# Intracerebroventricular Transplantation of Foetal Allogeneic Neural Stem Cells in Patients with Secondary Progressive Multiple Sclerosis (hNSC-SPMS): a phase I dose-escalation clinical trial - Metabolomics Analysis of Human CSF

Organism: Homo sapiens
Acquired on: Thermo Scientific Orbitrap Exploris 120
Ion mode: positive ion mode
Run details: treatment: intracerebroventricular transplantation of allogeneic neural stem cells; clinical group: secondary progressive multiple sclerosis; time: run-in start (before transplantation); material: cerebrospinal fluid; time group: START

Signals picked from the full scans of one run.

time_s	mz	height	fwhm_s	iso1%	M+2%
225	845.1130	4.4e4	2	75	-
225	173.0783	4.1e4	3	-	-
226	69.0447	3.4e5	4	-	-
226	243.9417	6.9e4	1	-	-
226	447.9042	6.5e4	1	-	-
226	367.2454	1.1e5	3	-	-
226	75.0998	5.8e4	5	-	-
226	335.2195	4.9e4	2	-	-
226	796.0773	4.6e4	2	103	-
226	135.0029	2.2e5	3	-	-
226	590.2671	2.1e5	3	46	27
226	270.9777	1.9e5	3	-	-
226	932.2030	1.4e5	3	86	-
226	474.9401	6.9e4	2	-	-
226	307.1880	6.2e4	2	-	-
226	413.0906	5.4e4	1	-	-
226	406.9526	4.5e4	4	-	-
226	573.2407	4.2e4	2	-	-
227	707.1695	5.8e5	3	62	40
227	744.8525	4.0e5	2	-	-
227	876.5710	2.1e5	2	55	17
227	411.0939	1.8e5	3	-	-
227	893.8268	1.5e5	1	-	-
227	490.8694	1.5e5	1	-	-
227	931.2014	1.4e5	3	-	-
227	105.0425	1.2e5	3	-	-
227	353.2663	1.2e5	2	-	-
227	354.8946	1.1e5	1	-	-
227	261.1309	1.1e5	4	-	-
227	319.2244	1.1e5	2	-	-
227	558.8570	9.7e4	1	-	-
227	812.8393	9.2e4	2	-	-
227	293.2086	9.1e4	2	-	-
227	541.1213	9.0e4	2	-	-
227	896.7967	8.9e4	1	-	-
227	802.1592	8.2e4	3	-	-
227	841.1549	7.7e4	2	-	-
227	127.0867	7.4e4	5	-	-
227	291.1931	6.4e4	2	-	-
227	855.2075	6.2e4	2	76	-
227	891.7000	6.1e4	1	-	-
227	390.1112	6.0e4	2	-	-
227	839.3401	6.0e4	1	-	-
227	843.1544	5.5e4	2	-	-
227	854.8247	5.5e4	2	-	-
227	185.1148	5.2e4	2	-	-
227	395.2770	5.2e4	2	-	-
227	922.8108	5.0e4	2	-	-
227	610.9150	4.9e4	1	-	-
227	612.1822	4.4e4	3	-	-
227	582.2077	4.2e4	4	-	-
227	918.5420	3.9e4	2	-	-
227	216.9227	6.8e5	2	-	-
227	472.9021	6.4e5	3	7	-
227	488.8726	4.2e5	1	-	-
227	352.8975	3.4e5	2	-	-
227	676.8646	3.3e5	2	-	-
227	556.8602	3.1e5	2	-	-
227	693.1173	2.9e5	2	51	44
227	872.8323	2.6e5	1	-	-
227	692.8349	2.6e5	1	-	-
227	218.9197	2.5e5	1	-	-
227	624.8477	2.5e5	1	-	-
227	760.8227	1.9e5	1	-	-
227	880.8269	1.9e5	2	-	-
227	940.8201	1.8e5	1	-	-
227	422.8820	1.8e5	1	-	-
227	795.2036	1.8e5	2	77	35
227	948.8144	1.5e5	2	-	-
227	927.8197	1.4e5	1	-	-
227	859.8329	1.3e5	1	-	-
227	757.8514	1.3e5	1	-	-
227	828.8107	1.3e5	1	-	-
227	791.8455	1.2e5	1	-	-
227	383.2042	1.1e5	3	-	-
227	284.9102	1.0e5	1	-	-
227	598.8482	9.7e4	1	-	-
227	907.3283	9.4e4	1	123	-
227	668.8701	8.4e4	1	-	-
227	626.8444	8.3e4	1	-	-
227	833.8248	7.9e4	1	-	-
227	873.3351	7.9e4	1	-	-
227	171.1492	7.7e4	4	-	-
227	694.8316	7.4e4	2	-	-
227	80.9479	7.1e4	2	-	-
227	851.5585	7.0e4	1	-	-
227	901.8136	6.5e4	1	-	-
227	615.1400	6.5e4	3	62	-
227	723.8583	6.4e4	1	-	-
227	365.1936	6.3e4	2	-	-
227	805.3465	5.9e4	1	-	-
227	493.2023	5.7e4	2	-	-
227	809.0846	5.5e4	2	-	-
227	656.2265	5.4e4	3	-	-
227	795.5753	5.3e4	1	-	-
227	407.3458	4.7e4	2	-	-
227	391.1089	4.2e4	2	-	-
227	397.3325	4.2e4	2	-	-
227	804.8451	2.4e5	1	-	-
227	736.8577	2.2e5	1	-	-
227	974.8139	2.0e5	1	-	-
227	481.8727	1.6e5	2	-	-
227	667.1770	1.2e5	2	-	-
227	549.8604	1.1e5	1	-	-
227	835.6673	8.9e4	2	53	-
227	406.3378	7.5e4	1	-	-
227	814.6891	5.6e4	1	-	-
227	114.0663	5.3e4	3	-	-
227	807.6352	5.1e4	2	-	-
227	649.1248	6.2e5	1	55	45
227	782.5676	6.1e5	2	47	-
227	88.1122	2.6e5	2	-	-
227	413.8850	2.6e5	2	-	-
227	834.5993	2.0e5	2	-	-
227	345.8976	1.7e5	2	-	-
227	317.9026	1.6e5	2	-	-
227	242.9255	1.6e5	1	-	-
227	194.1175	1.5e5	1	-	-
227	289.1773	1.3e5	1	-	-
227	118.1228	1.2e5	2	-	-
227	585.2712	1.1e5	2	-	-
227	480.1575	1.0e5	4	-	-
227	277.9101	1.0e5	2	-	-
227	225.0606	8.9e4	1	-	-
227	811.6695	8.8e4	2	-	-
227	703.2145	8.5e4	4	-	-
227	833.6516	7.4e4	2	-	-
227	229.1367	7.3e4	1	-	-
227	785.6529	6.5e4	1	-	-
227	281.2474	5.3e4	2	-	-
228	105.9538	5.5e5	1	-	-
228	145.9795	3.4e5	1	-	-
228	130.1591	3.0e5	4	-	-
228	213.1418	2.4e5	2	-	-
228	575.1056	2.2e5	1	-	-
228	165.1135	1.8e5	2	-	-
228	147.9774	1.6e5	1	-	-
228	611.1978	1.5e5	2	-	-
228	398.3406	1.1e5	2	-	-
228	209.9460	7.3e5	1	-	-
228	156.9902	6.9e5	1	-	-
228	355.8763	6.0e5	1	-	-
228	119.0291	4.5e5	1	-	-
228	354.9321	3.3e5	4	-	-
228	168.9195	2.7e5	2	-	-
228	131.0331	2.1e5	3	-	-
228	493.7291	7.3e5	2	63	-
228	433.2979	7.2e5	4	-	-
228	326.9202	7.0e5	2	-	-
228	226.0121	6.6e5	2	-	-
228	145.9544	6.5e5	2	-	-
228	95.0440	5.7e5	1	-	-
228	332.9112	4.8e5	1	-	-
228	291.8847	4.6e5	1	-	-
228	421.7658	4.6e5	3	-	-
228	187.9990	4.0e5	2	-	-
228	307.8998	3.8e5	1	-	-
228	480.7212	3.8e5	2	-	-
228	120.5258	3.8e5	2	-	-
228	101.0119	3.7e5	1	-	-
228	78.9990	3.5e5	3	-	-
228	154.4856	3.4e5	2	-	-
228	114.5585	3.4e5	1	-	-
228	83.0377	2.6e5	3	-	-
228	206.0181	2.6e5	3	-	-
228	331.9143	2.5e5	2	-	-
228	167.9864	7.0e5	2	-	-
228	142.9591	6.9e5	4	-	-
228	420.2900	6.2e5	2	48	-
228	271.9165	6.0e5	2	-	-
228	203.0218	5.8e5	2	-	-
228	302.9162	5.8e5	1	-	-
228	130.0350	5.6e5	2	-	-
228	185.9969	5.5e5	2	-	-
228	118.0294	5.2e5	2	-	-
228	113.5185	5.0e5	2	-	-
228	157.9885	4.8e5	1	-	-
228	133.5301	4.7e5	2	-	-
228	143.9809	4.7e5	2	-	-
228	169.9773	4.5e5	5	-	-
228	359.8186	4.3e5	1	-	-
228	420.2660	4.2e5	2	-	-
228	300.0549	4.1e5	2	-	-
228	407.2582	4.0e5	2	-	-
228	92.5036	3.5e5	2	-	-
228	108.5177	3.5e5	2	-	-
228	228.0075	3.5e5	2	-	-
228	304.9025	3.4e5	2	-	-
228	248.1477	3.3e5	6	-	-
228	413.2667	3.2e5	3	-	-
228	125.5356	3.2e5	5	-	-
228	83.5360	3.1e5	2	-	-
228	101.0104	3.1e5	1	-	-
228	812.6172	3.1e5	4	46	-
228	213.9462	3.0e5	5	-	-
228	161.9952	3.0e5	2	-	-
228	92.0065	2.8e5	2	-	-
228	204.0202	2.8e5	2	-	-
228	407.0662	2.8e5	2	-	-
228	123.0405	2.7e5	2	-	-
